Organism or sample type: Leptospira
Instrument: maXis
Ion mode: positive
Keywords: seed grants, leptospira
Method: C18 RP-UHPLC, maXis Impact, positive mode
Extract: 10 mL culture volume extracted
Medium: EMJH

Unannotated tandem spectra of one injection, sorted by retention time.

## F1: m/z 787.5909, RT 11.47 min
```
787.5875[999]
309.3064[923]
310.3096[248]
785.4840[117]
184.0920[90]
339.3545[84]
785.5842[74]
265.2787[65]
311.3134[62]
437.2731[46]
177.1273[44]
133.0986[41]
784.6228[39]
```

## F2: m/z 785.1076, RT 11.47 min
```
309.3074[999]
310.3105[199]
781.5985[120]
133.0975[85]
265.2765[69]
283.2879[59]
184.0936[58]
311.3159[47]
339.3566[46]
782.6157[42]
95.0932[34]
783.2529[34]
782.0959[33]
783.1043[33]
781.0982[32]
177.1259[30]
```

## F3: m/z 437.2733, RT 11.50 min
```
437.2744[999]
435.2563[219]
421.2417[58]
```

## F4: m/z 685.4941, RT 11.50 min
```
685.4964[999]
309.3084[223]
307.2894[98]
683.4873[92]
310.3095[53]
682.4756[34]
665.5199[26]
382.1742[23]
381.1717[20]
609.4450[20]
553.3817[19]
683.5994[19]
95.0935[19]
496.3117[18]
681.4857[17]
149.1480[16]
308.2952[16]
497.3178[16]
552.3763[16]
265.2764[14]
```

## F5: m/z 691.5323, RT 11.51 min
```
691.5273[999]
689.5142[778]
690.0161[520]
309.3059[352]
307.2923[142]
310.3120[142]
688.5021[43]
109.1117[43]
689.6246[39]
311.3251[31]
689.8817[28]
133.0977[27]
```

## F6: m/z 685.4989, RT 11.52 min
```
685.4978[999]
309.3095[210]
307.2910[98]
683.4941[70]
310.3111[55]
682.4931[51]
383.1720[31]
609.4531[21]
496.3210[18]
681.4923[17]
683.6100[17]
683.0271[16]
109.1097[16]
123.1306[16]
665.5237[14]
553.3832[14]
552.3837[13]
```

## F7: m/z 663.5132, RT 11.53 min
```
495.3118[999]
551.3785[758]
607.4465[427]
439.2435[338]
552.3832[283]
309.3054[271]
496.3145[250]
663.5164[233]
608.4511[224]
307.2907[220]
661.5057[162]
553.3774[101]
383.1804[96]
440.2448[87]
310.3109[78]
660.5176[68]
308.2962[55]
497.3222[45]
311.3182[44]
662.0064[39]
265.2787[38]
```

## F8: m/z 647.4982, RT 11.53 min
```
647.4974[999]
645.4823[842]
645.9862[783]
309.3085[132]
81.0767[36]
581.5036[34]
327.2566[34]
```

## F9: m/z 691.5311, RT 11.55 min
```
691.5295[999]
309.3070[727]
689.5155[573]
690.0168[345]
307.2889[113]
310.3117[102]
688.5164[92]
311.3206[66]
689.6157[53]
308.2961[47]
283.2874[44]
135.1306[37]
95.0971[36]
121.1096[36]
689.9273[34]
```

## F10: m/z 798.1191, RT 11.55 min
```
309.3080[999]
310.3110[246]
794.6077[97]
795.1143[71]
311.3172[63]
795.6055[51]
798.1191[45]
796.1065[42]
796.6027[40]
133.0972[34]
```

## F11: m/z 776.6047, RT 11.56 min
```
309.3080[999]
310.3116[213]
773.5826[59]
311.3171[57]
773.0914[55]
774.5848[47]
776.6036[45]
265.2780[38]
775.0919[36]
```

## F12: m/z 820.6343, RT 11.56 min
```
309.3079[999]
310.3117[214]
817.6215[70]
817.1208[67]
818.1281[44]
820.6321[36]
311.3182[33]
816.6239[30]
```

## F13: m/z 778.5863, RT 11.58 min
```
309.3079[999]
778.5847[900]
310.3123[221]
311.3202[76]
776.6083[54]
776.1022[42]
265.2784[33]
```

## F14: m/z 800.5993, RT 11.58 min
```
309.3081[999]
800.6002[744]
310.3109[232]
798.6226[66]
798.1182[66]
311.3185[59]
```

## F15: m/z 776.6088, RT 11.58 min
```
309.3081[999]
310.3120[230]
311.3203[47]
265.2770[36]
773.5895[35]
773.0934[33]
```

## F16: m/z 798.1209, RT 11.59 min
```
309.3081[999]
310.3117[225]
794.6074[79]
795.1118[57]
311.3189[49]
795.6086[47]
798.1143[44]
796.1191[30]
```

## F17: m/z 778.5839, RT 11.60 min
```
309.3081[999]
778.5853[991]
310.3110[248]
776.6084[58]
311.3195[54]
776.1063[51]
265.2781[35]
```

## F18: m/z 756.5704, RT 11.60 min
```
309.3085[999]
756.5710[971]
310.3123[204]
311.3193[56]
754.5941[39]
754.0881[39]
265.2791[31]
```

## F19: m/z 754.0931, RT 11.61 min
```
309.3083[999]
310.3113[219]
311.3195[39]
751.5787[38]
265.2776[32]
```

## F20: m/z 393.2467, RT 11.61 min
```
393.2458[999]
391.2301[250]
377.2093[33]
```

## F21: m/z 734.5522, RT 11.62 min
```
734.5549[999]
309.3083[961]
310.3121[237]
265.2805[53]
311.3193[53]
283.2907[39]
732.5698[33]
```

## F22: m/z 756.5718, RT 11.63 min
```
756.5709[999]
309.3085[930]
310.3119[222]
754.5966[40]
311.3192[34]
754.0900[32]
```

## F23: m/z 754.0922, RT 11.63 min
```
309.3085[999]
310.3120[236]
311.3173[35]
265.2769[32]
```

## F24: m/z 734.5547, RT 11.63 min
```
734.5549[999]
309.3087[929]
310.3119[216]
311.3192[54]
265.2777[38]
```

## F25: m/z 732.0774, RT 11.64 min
```
309.3086[999]
310.3119[221]
311.3166[41]
265.2785[35]
```

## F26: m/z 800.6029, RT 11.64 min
```
309.3082[999]
800.6005[794]
310.3117[217]
798.6237[68]
798.1213[62]
311.3167[34]
```

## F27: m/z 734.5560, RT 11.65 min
```
734.5559[999]
309.3089[866]
310.3122[203]
311.3164[39]
265.2791[27]
```

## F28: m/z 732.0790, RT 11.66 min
```
309.3090[999]
310.3126[227]
311.3178[39]
265.2794[33]
```

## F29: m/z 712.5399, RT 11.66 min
```
712.5408[999]
309.3090[811]
310.3121[185]
311.3193[43]
265.2789[29]
283.2904[28]
```

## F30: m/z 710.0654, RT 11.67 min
```
309.3087[999]
310.3120[252]
311.3235[37]
283.2906[36]
```
